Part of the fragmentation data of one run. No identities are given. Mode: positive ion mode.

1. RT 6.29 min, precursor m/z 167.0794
|mass/charge|I(rel)|
|---|---|
|83.965|3|
|87.044|12|
|88.047|13|
|124.087|16|
|125.074|3|
|125.083|22|
|125.090|24|
|167.080|100|

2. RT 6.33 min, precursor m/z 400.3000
|mass/charge|I(rel)|
|---|---|
|89.060|49|
|121.065|51|
|124.858|5|
|133.086|27|
|165.091|54|
|177.112|6|
|271.154|100|
|311.293|31|

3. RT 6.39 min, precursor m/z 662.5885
|mass/charge|I(rel)|
|---|---|
|180.002|3|
|255.232|51|
|269.246|20|
|283.263|100|
|620.837|4|

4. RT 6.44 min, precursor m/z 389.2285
|mass/charge|I(rel)|
|---|---|
|184.890|21|
|184.980|6|
|217.890|3|
|252.878|4|
|389.229|100|

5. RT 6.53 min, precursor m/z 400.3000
|mass/charge|I(rel)|
|---|---|
|89.060|47|
|121.065|56|
|133.086|24|
|146.050|6|
|165.091|47|
|209.118|7|
|268.061|7|
|271.154|100|
|311.293|8|
|383.278|8|

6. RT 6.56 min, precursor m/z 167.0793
|mass/charge|I(rel)|
|---|---|
|87.044|11|
|88.047|5|
|121.076|3|
|124.087|7|
|125.083|19|
|125.091|18|
|167.079|100|

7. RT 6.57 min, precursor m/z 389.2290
|mass/charge|I(rel)|
|---|---|
|81.052|2|
|184.889|21|
|184.980|5|
|192.208|2|
|201.859|3|
|252.876|4|
|252.967|4|
|389.229|100|

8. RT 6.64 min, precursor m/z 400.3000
|mass/charge|I(rel)|
|---|---|
|89.060|24|
|92.906|4|
|96.954|4|
|121.065|42|
|133.086|22|
|165.091|26|
|180.873|5|
|209.117|5|
|211.252|4|
|214.019|5|
|233.191|6|
|243.150|4|
|271.154|100|
|311.293|11|

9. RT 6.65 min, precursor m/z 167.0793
|mass/charge|I(rel)|
|---|---|
|87.044|12|
|88.048|6|
|93.086|2|
|124.087|5|
|125.082|17|
|125.090|21|
|167.079|100|

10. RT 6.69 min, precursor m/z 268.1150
|mass/charge|I(rel)|
|---|---|
|87.044|44|
|90.977|64|
|101.060|53|
|158.964|15|
|172.097|71|
|186.113|100|
|208.095|5|
|268.115|26|

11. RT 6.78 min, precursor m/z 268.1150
|mass/charge|I(rel)|
|---|---|
|87.044|45|
|90.977|55|
|101.060|53|
|158.964|14|
|172.097|62|
|186.113|100|
|194.079|6|
|208.094|7|
|268.115|23|

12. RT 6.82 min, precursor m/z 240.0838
|mass/charge|I(rel)|
|---|---|
|87.044|51|
|158.081|23|
|172.097|100|
|240.084|11|

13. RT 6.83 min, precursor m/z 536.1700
|mass/charge|I(rel)|
|---|---|
|91.058|7|
|149.045|13|
|167.055|33|
|175.996|4|
|223.063|3|
|239.095|5|
|242.892|3|
|281.051|11|
|283.029|4|
|299.061|100|
|344.976|16|
|359.030|6|
|415.038|15|
|484.482|3|

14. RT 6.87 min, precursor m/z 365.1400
|mass/charge|I(rel)|
|---|---|
|90.977|37|
|158.964|8|
|161.020|6|
|303.877|5|
|365.136|100|

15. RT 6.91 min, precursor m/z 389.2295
|mass/charge|I(rel)|
|---|---|
|184.889|18|
|184.980|4|
|252.876|8|
|252.967|2|
|389.229|100|

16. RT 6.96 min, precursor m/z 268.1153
|mass/charge|I(rel)|
|---|---|
|87.044|41|
|90.977|60|
|101.060|54|
|158.964|19|
|172.097|69|
|186.113|100|
|194.079|5|
|208.094|4|
|268.115|26|

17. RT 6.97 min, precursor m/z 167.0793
|mass/charge|I(rel)|
|---|---|
|87.044|10|
|88.047|10|
|124.087|4|
|125.083|15|
|125.090|17|
|167.079|100|

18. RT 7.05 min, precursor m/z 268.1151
|mass/charge|I(rel)|
|---|---|
|87.044|44|
|90.977|58|
|101.060|57|
|158.964|17|
|172.097|65|
|186.113|100|
|194.079|3|
|208.094|5|
|268.115|25|

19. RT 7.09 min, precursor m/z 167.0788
|mass/charge|I(rel)|
|---|---|
|76.064|2|
|87.044|9|
|88.047|7|
|121.076|2|
|124.087|10|
|125.082|14|
|125.091|17|
|167.079|100|

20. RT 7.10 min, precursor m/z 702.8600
|mass/charge|I(rel)|
|---|---|
|90.977|37|
|158.964|56|
|226.952|100|
|294.938|5|
|309.276|6|
|362.927|22|
|430.911|7|

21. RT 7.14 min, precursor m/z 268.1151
|mass/charge|I(rel)|
|---|---|
|87.044|47|
|90.977|64|
|101.060|57|
|158.964|14|
|172.097|67|
|186.113|100|
|194.078|5|
|208.094|5|
|268.115|21|

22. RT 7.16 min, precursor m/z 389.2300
|mass/charge|I(rel)|
|---|---|
|97.855|1|
|123.847|2|
|142.185|2|
|143.983|2|
|184.889|14|
|235.869|2|
|252.750|2|
|252.877|10|
|389.230|100|

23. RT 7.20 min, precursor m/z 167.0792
|mass/charge|I(rel)|
|---|---|
|87.044|7|
|88.047|3|
|96.899|2|
|102.003|2|
|124.087|4|
|125.083|12|
|125.090|14|
|125.107|2|
|167.079|100|

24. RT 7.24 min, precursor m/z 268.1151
|mass/charge|I(rel)|
|---|---|
|87.044|40|
|90.977|65|
|101.060|55|
|158.964|20|
|172.097|69|
|186.113|100|
|194.079|4|
|208.095|5|
|268.115|30|

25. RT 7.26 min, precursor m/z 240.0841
|mass/charge|I(rel)|
|---|---|
|86.060|4|
|87.044|60|
|158.081|30|
|172.097|100|
|240.084|10|

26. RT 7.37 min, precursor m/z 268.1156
|mass/charge|I(rel)|
|---|---|
|87.044|37|
|90.977|61|
|101.060|47|
|158.964|19|
|172.097|63|
|186.113|100|
|194.079|4|
|208.095|5|
|268.115|24|

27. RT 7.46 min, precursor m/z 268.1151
|mass/charge|I(rel)|
|---|---|
|87.044|44|
|90.977|55|
|101.060|53|
|158.964|15|
|172.097|67|
|186.113|100|
|194.079|4|
|208.095|5|
|268.116|21|

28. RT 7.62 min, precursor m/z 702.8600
|mass/charge|I(rel)|
|---|---|
|90.977|32|
|158.964|41|
|226.952|100|
|362.927|18|

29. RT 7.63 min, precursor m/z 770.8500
|mass/charge|I(rel)|
|---|---|
|90.977|36|
|158.964|54|
|226.952|100|
|362.926|22|
|430.919|3|

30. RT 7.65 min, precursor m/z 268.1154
|mass/charge|I(rel)|
|---|---|
|87.044|42|
|90.977|54|
|101.060|47|
|158.964|20|
|172.097|65|
|186.113|100|
|194.079|4|
|208.096|5|
|268.116|27|

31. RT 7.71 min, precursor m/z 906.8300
|mass/charge|I(rel)|
|---|---|
|90.977|31|
|158.964|46|
|226.952|100|
|294.938|4|
|362.927|22|
|430.914|18|

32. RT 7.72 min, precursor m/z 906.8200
|mass/charge|I(rel)|
|---|---|
|90.977|32|
|158.964|45|
|226.952|100|
|294.939|4|
|362.927|24|
|430.914|19|

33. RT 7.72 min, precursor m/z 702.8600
|mass/charge|I(rel)|
|---|---|
|90.977|35|
|158.964|47|
|226.952|100|
|294.938|5|
|362.927|24|
|430.914|7|

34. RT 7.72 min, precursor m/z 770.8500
|mass/charge|I(rel)|
|---|---|
|90.977|32|
|158.964|40|
|226.952|100|
|294.939|5|
|362.927|26|
|430.915|10|

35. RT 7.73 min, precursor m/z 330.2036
|mass/charge|I(rel)|
|---|---|
|83.061|5|
|124.087|46|
|125.071|5|
|148.087|11|
|165.114|38|
|166.098|10|
|182.889|13|
|189.114|3|
|199.891|9|
|200.899|4|
|204.873|13|
|207.124|56|
|208.883|8|
|209.884|4|
|217.902|6|
|222.884|7|
|226.877|46|
|227.895|8|
|230.140|7|
|231.124|4|
|236.878|4|
|237.880|4|
|240.894|5|
|244.889|59|
|248.863|4|
|255.889|3|
|262.899|5|
|264.873|8|
|265.874|18|
|266.873|100|
|282.883|6|
|283.885|10|
|284.883|78|
|289.890|5|
|312.193|5|
|330.204|4|

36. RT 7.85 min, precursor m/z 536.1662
|mass/charge|I(rel)|
|---|---|
|91.057|11|
|149.045|11|
|167.056|34|
|239.096|5|
|281.051|12|
|290.321|3|
|299.061|100|
|310.845|5|
|320.831|14|
|338.841|12|
|344.977|18|
|359.030|12|
|408.174|3|
|415.036|13|

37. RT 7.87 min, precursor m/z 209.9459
|mass/charge|I(rel)|
|---|---|
|86.956|7|
|86.964|4|
|87.044|100|
|88.018|3|
|146.030|5|
|175.097|63|
|186.930|4|
|186.966|6|
|192.102|6|

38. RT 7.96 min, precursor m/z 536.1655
|mass/charge|I(rel)|
|---|---|
|91.057|14|
|149.045|13|
|167.056|28|
|239.094|4|
|281.050|12|
|283.028|4|
|299.061|100|
|320.829|6|
|344.977|16|
|359.029|5|
|415.036|12|
|418.146|3|
|505.051|3|

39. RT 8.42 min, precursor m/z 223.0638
|mass/charge|I(rel)|
|---|---|
|89.060|30|
|93.070|4|
|133.086|5|
|135.081|5|
|149.023|100|
|177.055|19|
|195.123|4|
|223.064|20|

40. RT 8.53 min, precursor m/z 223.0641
|mass/charge|I(rel)|
|---|---|
|83.049|4|
|89.060|35|
|95.086|4|
|133.086|8|
|144.838|4|
|149.023|100|
|158.077|4|
|173.057|4|
|177.055|26|
|195.123|4|
|223.064|24|

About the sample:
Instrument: Q-Exactive
Run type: blank
Title: Methylobacter Natural Product Discovery
MassIVE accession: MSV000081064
